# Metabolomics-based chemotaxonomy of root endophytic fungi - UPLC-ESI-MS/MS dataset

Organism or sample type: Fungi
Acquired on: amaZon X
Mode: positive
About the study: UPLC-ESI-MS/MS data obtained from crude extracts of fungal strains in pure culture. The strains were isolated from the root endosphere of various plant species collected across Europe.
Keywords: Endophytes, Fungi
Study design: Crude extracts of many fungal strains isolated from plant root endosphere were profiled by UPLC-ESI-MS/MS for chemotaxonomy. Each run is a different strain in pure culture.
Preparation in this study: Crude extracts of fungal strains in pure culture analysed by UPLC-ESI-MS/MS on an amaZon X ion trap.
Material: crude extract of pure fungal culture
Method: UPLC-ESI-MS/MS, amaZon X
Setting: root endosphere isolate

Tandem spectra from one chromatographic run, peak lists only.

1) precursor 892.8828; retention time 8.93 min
874.3498, 999; 730.2952, 536; 856.3382, 519; 873.3800, 261; 838.3486, 246; 756.3066, 230; 872.4144, 206; 842.3407, 174; 774.2811, 166; 578.2291, 164; 854.3720, 109; 843.2893, 83; 871.5628, 81; 874.7746, 79; 857.3770, 70; 754.1877, 68; 328.2304, 57; 825.3675, 54; 593.2072, 53; 575.1797, 47; 772.1958, 47; 738.3447, 44

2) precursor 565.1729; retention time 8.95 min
547.2175, 999; 546.2488, 581; 548.1721, 278; 427.1848, 259; 375.1594, 174; 545.2928, 145; 527.2228, 76; 428.1979, 68; 528.2072, 55; 447.2000, 52; 429.1411, 50; 516.2618, 49; 376.1669, 47; 514.2278, 44; 357.1500, 43; 515.1936, 42; 445.1819, 41; 529.2636, 40

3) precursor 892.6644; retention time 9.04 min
874.3222, 999; 730.3001, 707; 856.3536, 266; 756.3141, 264; 873.7375, 178; 774.2812, 172; 875.2993, 123; 731.2863, 110; 838.4225, 94; 593.1969, 77; 857.3334, 69; 328.1756, 67; 874.8022, 64; 820.3332, 45

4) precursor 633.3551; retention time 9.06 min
603.1943, 999; 604.1791, 405; 602.1680, 149; 290.1179, 133; 336.0621, 93; 320.1406, 92; 605.1433, 86; 571.1738, 78; 416.1972, 40

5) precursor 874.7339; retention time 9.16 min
549.2326, 999; 856.3071, 934; 838.3579, 312; 843.3572, 302; 756.2698, 300; 550.2001, 293; 842.3969, 272; 628.1599, 246; 857.2825, 216; 709.2754, 116; 738.2225, 109; 581.1129, 104; 839.3293, 103; 855.7497, 100; 825.3336, 93; 577.2684, 92; 638.1788, 91; 820.2996, 86; 421.2225, 83; 740.2662, 81; 364.1178, 75; 757.2409, 74

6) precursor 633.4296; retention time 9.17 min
603.1797, 999; 604.2191, 631; 602.1940, 230; 506.1321, 203; 616.2582, 147; 290.0921, 137; 605.1488, 137; 337.1106, 103; 615.2747, 79; 614.1919, 76; 336.0924, 61; 320.1716, 60; 601.1594, 59; 586.1487, 53; 272.0990, 52; 534.1399, 49; 570.1697, 48; 531.2297, 45; 567.3038, 45; 335.1832, 44; 600.1674, 42; 587.2261, 42

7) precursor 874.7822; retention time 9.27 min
856.3026, 999; 549.2361, 684; 756.2700, 409; 838.3639, 269; 628.1577, 232; 842.4108, 228; 774.3016, 154; 550.1966, 153; 730.3142, 145; 857.3047, 138; 738.2874, 129; 740.3030, 122; 581.1348, 111; 421.1943, 93; 694.3436, 93; 843.3317, 89; 820.3490, 87; 724.2360, 84; 757.3168, 84; 577.1703, 79; 656.1985, 77; 708.2770, 77

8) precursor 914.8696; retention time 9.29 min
555.2452, 999; 841.3580, 330; 852.3408, 271; 512.2496, 242; 556.2151, 231; 786.2850, 207; 569.2330, 191; 895.3028, 160; 884.3436, 152; 882.3231, 152; 893.2911, 149; 842.3380, 123; 894.4070, 107; 894.0858, 104; 883.3019, 101; 892.3091, 100; 853.4137, 100; 787.2894, 97; 876.2250, 89; 768.2462, 88; 320.1607, 87; 896.3054, 86

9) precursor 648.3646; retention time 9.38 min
335.2016, 999; 336.1181, 275; 391.9059, 261; 350.1203, 195; 317.1809, 142; 617.1376, 99; 333.2249, 93; 538.2891, 93; 337.1939, 63; 299.0729, 58; 536.1716, 56; 334.2481, 51; 356.1421, 50; 351.0690, 48; 393.0163, 48; 631.0792, 47; 612.2900, 47; 629.1582, 46; 601.2719, 45; 539.1943, 43; 519.0460, 41

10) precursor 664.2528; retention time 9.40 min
351.1979, 999; 352.1591, 225; 633.1612, 170; 349.2252, 141; 634.1799, 67; 535.0698, 61; 334.1233, 60; 645.2252, 48; 366.0708, 42; 644.1174, 41

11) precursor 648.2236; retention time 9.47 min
335.2055, 999; 299.1909, 365; 336.1978, 354; 333.1906, 352; 317.1867, 249; 350.0903, 226; 601.2654, 153; 392.0299, 126; 628.3062, 114; 521.2179, 92; 300.1356, 92; 520.2309, 89; 422.1855, 80; 458.2507, 79; 334.1451, 79; 630.2469, 76; 484.1427, 75; 612.2900, 74; 617.1180, 71; 351.1587, 66; 364.9395, 65; 603.2164, 54

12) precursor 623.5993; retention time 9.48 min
569.1912, 999; 423.2110, 868; 551.1725, 728; 495.2767, 598; 369.1344, 538; 605.1204, 487; 575.1682, 371; 478.2704, 295; 477.2917, 268; 606.2688, 263; 328.1380, 262; 612.1108, 261; 570.1061, 238; 309.2407, 224; 607.2335, 223; 327.8378, 221; 504.1272, 218; 335.0852, 211; 604.2773, 208; 552.2064, 200; 588.1366, 193; 593.1526, 193

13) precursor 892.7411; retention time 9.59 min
874.3331, 999; 730.2789, 680; 856.3790, 631; 756.2795, 284; 838.3784, 257; 873.9287, 215; 875.2957, 192; 328.1256, 184; 774.2123, 170; 820.3252, 147; 857.2311, 126; 738.2942, 104; 757.1979, 96; 874.7958, 86; 873.5169, 79; 731.2787, 75; 873.0727, 55; 825.3306, 49; 624.9156, 43; 625.1950, 43; 839.3328, 41

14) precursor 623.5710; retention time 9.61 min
604.2325, 999; 605.2164, 899; 606.2369, 756; 593.1840, 738; 575.1309, 593; 588.2584, 588; 293.1871, 441; 309.1414, 441; 504.2092, 428; 556.1697, 416; 565.1304, 384; 349.0732, 380; 614.0986, 378; 523.1638, 368; 605.5848, 363; 607.1436, 360; 585.9198, 353; 612.5393, 346; 506.1753, 333; 556.6633, 326; 570.1611, 322; 277.2249, 307

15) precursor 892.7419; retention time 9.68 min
874.3210, 999; 856.3574, 683; 730.3090, 659; 756.2771, 324; 838.3633, 277; 854.4004, 246; 728.2944, 243; 872.4438, 209; 774.2779, 204; 328.1898, 177; 873.4799, 160; 855.2985, 108; 729.3273, 104; 738.3271, 97; 820.3889, 88; 843.3705, 66; 874.8083, 65; 875.4257, 65; 873.1740, 63; 855.5441, 62; 432.2552, 62; 871.6312, 62

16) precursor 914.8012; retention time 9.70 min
555.2116, 999; 556.2325, 330; 882.3751, 300; 852.3525, 280; 841.3846, 242; 884.3378, 236; 853.3710, 207; 883.3293, 204; 894.3684, 201; 786.2422, 188; 896.3798, 152; 540.2505, 150; 912.3652, 141; 784.2516, 136; 667.1934, 129; 585.2382, 118; 787.2343, 116; 553.2102, 110; 320.1689, 106; 739.2863, 106; 512.2365, 100; 894.0359, 97

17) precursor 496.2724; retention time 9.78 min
296.1216, 999; 314.1395, 191; 297.0895, 136; 315.1401, 47; 477.3960, 46

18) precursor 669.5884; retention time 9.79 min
569.1334, 999; 509.0905, 313; 570.1275, 296; 341.0480, 210; 372.1317, 185; 329.0886, 82; 297.0867, 75; 510.0634, 72; 441.1279, 64; 637.1743, 51; 342.0249, 47; 571.1495, 45; 373.0981, 44

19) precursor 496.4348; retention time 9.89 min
296.1099, 999; 480.3442, 194; 297.1258, 174; 314.0852, 82

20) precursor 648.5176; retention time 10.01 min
335.1918, 999; 336.1349, 293; 337.2233, 199; 547.1099, 137; 333.2288, 115; 487.0766, 63; 317.2505, 62; 334.1817, 55; 391.9503, 45; 628.2701, 42; 301.2055, 40

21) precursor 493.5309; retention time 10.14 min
336.0780, 999; 381.1756, 489; 352.1097, 260; 474.1547, 198; 337.1156, 185; 476.2500, 173; 382.2009, 150; 394.0923, 134; 475.2368, 130; 279.9655, 128; 460.1937, 120; 279.2353, 115; 243.1670, 113; 421.2233, 107; 473.4746, 106; 287.0956, 105; 447.2302, 105; 320.1935, 94; 321.0732, 93; 155.1200, 92; 433.1049, 90; 483.4036, 88

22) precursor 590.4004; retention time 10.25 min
572.2690, 999; 312.0916, 569; 573.2452, 385; 554.2622, 312; 296.1471, 241; 490.1948, 158; 571.2080, 129; 543.2861, 120; 277.2589, 116; 298.1551, 106; 525.2241, 95; 541.2916, 94; 491.1417, 73; 544.2188, 73; 553.1963, 66; 555.2595, 66; 570.3542, 65; 472.2910, 62; 572.8472, 59; 574.2009, 58; 562.2139, 55; 313.1362, 53

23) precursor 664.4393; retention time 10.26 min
351.1817, 999; 349.1697, 317; 352.1504, 274; 336.1442, 180; 350.1855, 119; 647.3236, 74; 263.0924, 66; 552.1703, 54; 551.2994, 52; 635.1973, 50; 607.2445, 47

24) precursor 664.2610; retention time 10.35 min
351.1846, 999; 349.2170, 458; 336.1276, 181; 607.2873, 137; 334.0986, 130; 647.3347, 110; 352.1498, 109; 353.1393, 73; 646.1760, 64; 550.1452, 60; 263.0784, 57; 350.1295, 57; 634.2671, 51; 608.1843, 50; 333.1778, 48; 648.2970, 46; 238.0676, 45; 552.2573, 45; 551.2079, 44; 632.2609, 44; 407.9029, 43; 662.1656, 42

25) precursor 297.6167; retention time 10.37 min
280.0748, 999; 180.0548, 517; 184.0607, 310; 278.1226, 115; 279.2452, 55; 265.0988, 55; 252.1443, 52; 185.0254, 50; 295.2687, 42; 182.1142, 42; 196.0353, 40

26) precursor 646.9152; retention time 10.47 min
333.1952, 999; 335.1989, 377; 334.1866, 375; 336.1014, 197; 630.2866, 70; 618.2719, 67; 317.2513, 64; 315.1528, 63; 628.2786, 58; 536.1086, 57

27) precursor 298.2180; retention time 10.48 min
280.0288, 999; 180.0625, 578; 184.0334, 172; 281.1172, 134; 279.1648, 132; 280.8351, 76; 180.9956, 75; 278.0775, 44

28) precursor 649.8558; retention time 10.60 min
337.1958, 999; 336.1347, 640; 335.2199, 637; 338.1775, 188

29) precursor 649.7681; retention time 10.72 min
335.2414, 999; 337.2200, 917; 336.1363, 770; 338.2126, 128; 560.2125, 91; 630.3251, 90; 534.2622, 73; 317.2114, 68; 632.2297, 57; 631.2055, 57; 334.2106, 56

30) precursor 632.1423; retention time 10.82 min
336.1450, 999; 319.2318, 566; 299.1851, 281; 317.1966, 202; 207.9697, 172; 614.2962, 138; 337.1543, 116; 359.2497, 104; 301.3019, 97; 320.0871, 95; 585.3154, 89; 596.2347, 88; 511.2883, 83; 586.3038, 78; 496.2869, 71; 469.1610, 70; 530.2496, 69; 540.3007, 62; 598.2499, 59; 514.2733, 59; 468.1966, 57; 568.9995, 57

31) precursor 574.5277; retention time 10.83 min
556.2963, 999; 557.2449, 317; 538.3185, 199; 524.3188, 165; 526.3168, 125; 527.3049, 95; 558.1906, 84; 259.1940, 78; 508.2596, 71; 525.2157, 69; 539.3088, 65; 510.2855, 60; 410.1116, 58; 312.1055, 56; 456.1645, 52; 544.2498, 47; 557.3496, 43; 540.2374, 42; 280.1544, 42; 555.3563, 41

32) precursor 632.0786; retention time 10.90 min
336.0830, 999; 319.1969, 727; 299.1795, 269; 317.2415, 176; 337.1037, 127; 484.2060, 120; 320.1979, 116; 300.2120, 91; 356.2372, 79; 453.1766, 75; 454.1644, 75; 594.2344, 67; 612.2957, 53; 318.2294, 52; 301.1726, 49; 470.2089, 41

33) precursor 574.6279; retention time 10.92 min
556.2657, 999; 557.2809, 482; 524.2866, 197; 525.2916, 179; 538.2993, 167; 558.3334, 153; 527.3127, 123; 526.3618, 107; 539.3105, 107; 456.2317, 91; 410.1720, 83; 508.3015, 80; 296.1388, 78; 277.2523, 72; 528.2521, 70; 543.2719, 68; 509.3489, 67; 259.2398, 58; 542.2422, 56; 424.2225, 56; 298.0899, 51; 506.3663, 49

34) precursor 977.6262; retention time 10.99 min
664.2661, 999; 648.3321, 289; 576.2061, 230; 665.2302, 220; 646.2835, 206; 634.2997, 118; 335.2094, 109; 662.3251, 90; 947.4598, 84; 333.1984, 79; 647.2856, 73; 534.2109, 66; 336.1306, 62; 649.2992, 60; 630.2967, 48; 663.2996, 46; 466.2011, 42

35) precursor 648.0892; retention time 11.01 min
333.1791, 999; 335.1858, 785; 336.1545, 598; 631.3210, 387; 334.2114, 377; 630.3144, 365; 618.2216, 305; 628.2305, 204; 352.1280, 165; 317.1967, 159; 560.1750, 146; 354.1546, 130; 534.1495, 126; 236.0749, 126; 619.2263, 116; 508.1943, 114; 318.2647, 97; 478.1908, 94; 600.2249, 94; 391.9645, 85; 350.2438, 84; 632.2109, 81

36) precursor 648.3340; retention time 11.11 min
335.2288, 999; 336.1307, 702; 560.1617, 344; 334.1227, 293; 333.2044, 222; 631.2566, 153; 317.1894, 147; 337.1212, 119; 352.0873, 73; 630.2538, 73; 561.1382, 67; 318.2047, 54; 520.2096, 43; 628.2794, 42

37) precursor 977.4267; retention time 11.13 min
664.2781, 999; 576.1920, 187; 648.3301, 175; 646.2397, 167; 634.2745, 137; 662.3031, 116; 665.2974, 113; 335.2078, 111; 336.1728, 82; 333.1957, 76; 947.4506, 73; 534.1753, 64; 663.3604, 59; 466.2043, 43

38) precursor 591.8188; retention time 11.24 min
312.1115, 999; 574.2601, 839; 572.2983, 325; 296.0983, 307; 556.2729, 235; 573.3292, 221; 575.2878, 188; 313.1519, 101; 492.2175, 98; 212.0224, 97; 277.2400, 93; 278.1436, 92; 542.3307, 73; 336.1918, 72; 545.2786, 68; 554.2141, 67; 283.0577, 61; 279.2621, 61; 571.6459, 56; 571.9071, 55; 295.1759, 54; 544.2074, 52

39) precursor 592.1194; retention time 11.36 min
574.2556, 999; 312.0925, 428; 296.1226, 358; 575.2672, 258; 556.2826, 227; 572.2707, 183; 543.2924, 178; 492.2209, 170; 573.2921, 144; 313.1262, 100; 542.2732, 87; 295.1783, 83; 525.3297, 80; 311.2379, 78; 557.3060, 77; 524.2980, 76; 280.1412, 71; 544.3005, 70; 545.1399, 62; 298.1218, 62; 545.3748, 54; 457.2157, 50

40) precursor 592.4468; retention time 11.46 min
574.2337, 999; 312.1086, 859; 575.2544, 319; 556.2811, 258; 573.3391, 240; 296.1267, 233; 545.2777, 183; 492.1818, 125; 576.2878, 117; 313.1143, 113; 527.1855, 83; 546.3063, 83; 211.9753, 81; 297.0457, 81; 263.1744, 80; 557.1781, 77; 279.1971, 73; 280.1187, 72; 560.2130, 63; 298.1510, 62; 278.2460, 56; 547.0518, 54

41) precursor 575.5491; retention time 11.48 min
558.2904, 999; 556.3148, 582; 527.2452, 270; 559.2960, 192; 540.3382, 183; 557.3815, 144; 528.2932, 131; 393.2592, 107; 526.4068, 107; 525.3302, 92; 296.1235, 89; 544.3120, 82; 476.2505, 78; 455.2950, 69; 542.2073, 64; 524.3624, 57; 510.3517, 55; 400.1871, 53; 529.2795, 53; 538.2180, 51; 555.7748, 48; 414.2245, 46

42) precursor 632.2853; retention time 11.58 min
317.1905, 999; 336.0851, 399; 319.2537, 278; 301.1993, 260; 321.2367, 185; 318.2070, 183; 334.0780, 126; 596.2421, 90; 486.1924, 77; 597.3120, 74; 530.2788, 73; 320.1379, 61; 585.3451, 60; 514.2144, 55; 302.1442, 54; 208.0524, 53; 456.1734, 47; 614.3665, 47; 487.1808, 42; 178.0188, 42; 472.1715, 42; 358.1823, 41

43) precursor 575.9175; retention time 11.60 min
556.2915, 999; 558.2706, 686; 557.3292, 326; 559.2705, 214; 524.2749, 158; 527.2764, 143; 540.3831, 140; 538.2969, 140; 525.2664, 136; 280.1295, 132; 508.3089, 123; 311.2512, 117; 526.2246, 109; 528.2084, 97; 296.1605, 92; 542.2169, 90; 279.1469, 85; 543.3272, 84; 509.3058, 82; 380.2216, 77; 298.1632, 75; 400.2206, 72

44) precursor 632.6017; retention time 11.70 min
336.1006, 999; 321.2463, 861; 319.2100, 719; 301.1925, 573; 317.2102, 309; 320.2081, 165; 585.2789, 136; 456.2309, 128; 207.9846, 116; 487.1565, 115; 596.2823, 101; 318.2102, 100; 486.0617, 89; 540.2197, 85; 334.0905, 82; 302.1450, 78; 602.3047, 68; 358.2040, 66; 514.2067, 62; 178.0138, 58; 486.2553, 57; 614.3214, 56

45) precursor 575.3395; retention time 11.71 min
556.2552, 999; 558.2814, 602; 557.2962, 370; 524.3522, 226; 525.3203, 158; 526.3016, 139; 543.2448, 135; 527.2681, 104; 538.3326, 103; 456.2272, 95; 542.2638, 94; 311.1898, 94; 298.1314, 87; 508.2724, 83; 312.1276, 79; 279.2074, 76; 278.1681, 76; 275.1699, 64; 296.1637, 53; 539.2802, 52; 455.3454, 49; 263.2126, 49

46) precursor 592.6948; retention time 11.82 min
574.2709, 999; 296.1243, 966; 312.0966, 533; 575.2189, 294; 297.1089, 185; 573.2290, 185; 556.2516, 142; 576.3278, 141; 545.2876, 132; 492.1879, 121; 573.8138, 100; 313.1035, 83; 278.0669, 65; 280.0882, 62; 298.1883, 58; 524.3165, 55; 557.2325, 54; 279.1625, 53; 474.1745, 51; 543.3096, 48; 212.0600, 44; 542.2234, 41

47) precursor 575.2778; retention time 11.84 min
558.2814, 999; 556.2930, 795; 557.2432, 473; 540.2827, 179; 542.2676, 172; 559.2397, 162; 538.2963, 157; 296.1786, 151; 524.2748, 121; 280.1583, 112; 513.2928, 111; 527.2961, 107; 544.2615, 102; 424.1813, 101; 573.3372, 95; 311.2405, 87; 529.2638, 85; 456.2162, 85; 312.1443, 84; 373.1676, 78; 555.8484, 76; 279.2197, 75

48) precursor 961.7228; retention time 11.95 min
618.3137, 999; 931.4343, 869; 648.3230, 815; 632.3055, 346; 630.2700, 296; 932.4278, 194; 649.2767, 179; 560.1414, 159; 631.2902, 101; 619.3263, 91; 336.1239, 84; 929.4285, 66; 319.1711, 60; 633.3050, 45; 900.4286, 42

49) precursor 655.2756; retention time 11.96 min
296.1418, 999; 314.1250, 157; 297.1399, 143; 279.2255, 48

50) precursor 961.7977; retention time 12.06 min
618.2867, 999; 648.2727, 886; 931.4135, 532; 632.2678, 232; 619.2602, 176; 630.2334, 172; 649.2946, 137; 932.4267, 111; 560.1924, 105; 336.0939, 99; 631.2699, 90; 319.2277, 72; 317.2302, 71; 929.4393, 66; 646.3451, 47; 930.4172, 46; 900.3297, 43

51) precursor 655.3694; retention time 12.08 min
296.1314, 999; 314.1264, 240; 312.0853, 148; 297.1011, 113; 210.1828, 108; 196.1545, 89; 315.0587, 78; 592.2386, 66; 492.2389, 61; 315.7193, 52; 587.2666, 49; 638.4882, 47; 610.3629, 44; 610.0471, 44; 228.0978, 43; 636.1438, 42

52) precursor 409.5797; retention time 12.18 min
269.1586, 999; 211.1257, 460; 270.1758, 183; 391.2773, 174; 267.1583, 95; 251.1462, 89; 212.1149, 82; 199.1850, 78; 225.0923, 72; 285.1469, 70; 245.1204, 53; 213.1265, 51; 265.1436, 45; 279.1718, 41

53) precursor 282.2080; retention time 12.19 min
247.2339, 999; 265.2175, 797; 180.0389, 263; 248.1884, 199; 163.1547, 175; 135.1175, 147; 266.2383, 134; 121.1444, 132; 191.2028, 113; 181.0869, 98; 149.1603, 82; 177.2269, 70; 182.1338, 64; 114.1477, 54; 179.2224, 52; 209.1418, 48; 165.1066, 47; 198.1866, 45; 111.1222, 40

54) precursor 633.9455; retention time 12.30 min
319.1892, 999; 321.2225, 321; 336.0979, 230; 320.1809, 208; 337.1263, 126; 616.3152, 107; 490.2152, 84; 322.1753, 71; 303.2302, 69; 587.3377, 62; 488.2419, 48; 307.1375, 45

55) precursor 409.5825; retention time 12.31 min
269.1529, 999; 391.2314, 934; 211.0811, 494; 336.1263, 472; 392.2805, 361; 285.0928, 170; 270.1433, 162; 283.1191, 161; 190.0065, 161; 267.1208, 145; 381.2798, 143; 251.1585, 135; 363.2376, 132; 390.4585, 132; 307.1321, 120; 266.0900, 95; 281.1988, 93; 235.0470, 91; 225.1124, 85; 159.0695, 83; 265.1217, 83; 212.2022, 82

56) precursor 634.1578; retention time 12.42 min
319.2402, 999; 321.2253, 641; 336.0784, 433; 320.2264, 179; 337.1271, 132; 322.2241, 109; 334.0781, 75; 615.3827, 59; 335.1651, 48; 616.2800, 46; 352.0749, 44; 604.3079, 42

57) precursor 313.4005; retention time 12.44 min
212.0042, 999; 296.2085, 483; 295.9774, 302; 294.1222, 292; 252.0405, 191; 257.2485, 191; 295.2269, 164; 227.2692, 120; 213.0220, 109; 169.9979, 89; 125.0850, 85; 277.1296, 79; 254.2206, 78; 268.1989, 75; 107.1052, 72; 224.9907, 70; 297.1269, 64; 187.1483, 62; 172.1894, 61; 267.1059, 59; 302.1782, 56; 285.0532, 53

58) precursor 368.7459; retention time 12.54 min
324.2596, 999; 359.7432, 944; 327.1627, 811; 336.3030, 810; 351.2095, 696; 352.2090, 481; 288.0845, 392; 114.0844, 290; 245.1467, 289; 325.3654, 190; 327.6519, 159; 226.8969, 154; 356.0526, 153; 347.8966, 151; 257.1470, 146; 309.3655, 133; 338.2695, 107; 282.0169, 71; 230.9583, 67; 238.0176, 61; 135.0821, 58

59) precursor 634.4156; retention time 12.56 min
321.2485, 999; 336.0685, 617; 322.2222, 150; 337.1244, 106

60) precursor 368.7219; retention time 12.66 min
324.3080, 999; 200.9917, 216; 343.9905, 167; 282.9905, 159; 366.7422, 154; 287.1499, 137; 325.3038, 131; 226.9982, 127; 312.2719, 125; 139.1781, 119; 257.1782, 118; 156.9591, 115; 336.0704, 113; 187.0221, 112; 351.4303, 108; 228.1713, 106; 311.3712, 103; 153.0483, 102; 366.3349, 101; 248.1803, 98; 245.2369, 95; 350.2722, 92

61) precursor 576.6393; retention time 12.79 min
558.2814, 999; 559.2725, 403; 529.3125, 237; 530.3325, 104; 527.3571, 98; 526.2702, 93; 540.2336, 88; 509.3589, 76; 528.2921, 63; 511.3947, 61; 560.2842, 56; 280.1885, 47; 531.2507, 46; 541.2800, 41; 249.1027, 41

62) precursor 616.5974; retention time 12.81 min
207.9966, 999; 292.0738, 861; 524.2563, 798; 598.2979, 637; 580.1617, 577; 569.2659, 445; 209.0085, 441; 484.2832, 435; 225.9858, 373; 470.1798, 370; 499.2790, 360; 599.3864, 351; 442.2678, 346; 580.3804, 310; 456.2813, 300; 601.3688, 296; 523.4285, 272; 514.2407, 259; 597.3344, 258; 517.2914, 258; 600.2405, 255; 441.2022, 254

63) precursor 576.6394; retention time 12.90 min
558.2872, 999; 559.2865, 286; 529.3004, 198; 557.3105, 116; 540.3005, 106; 527.3798, 99; 530.2662, 89; 511.2935, 78; 541.3295, 77; 526.3464, 76; 508.3215, 51; 278.1497, 49; 266.1698, 42; 509.3577, 41; 528.2852, 41; 336.1757, 40
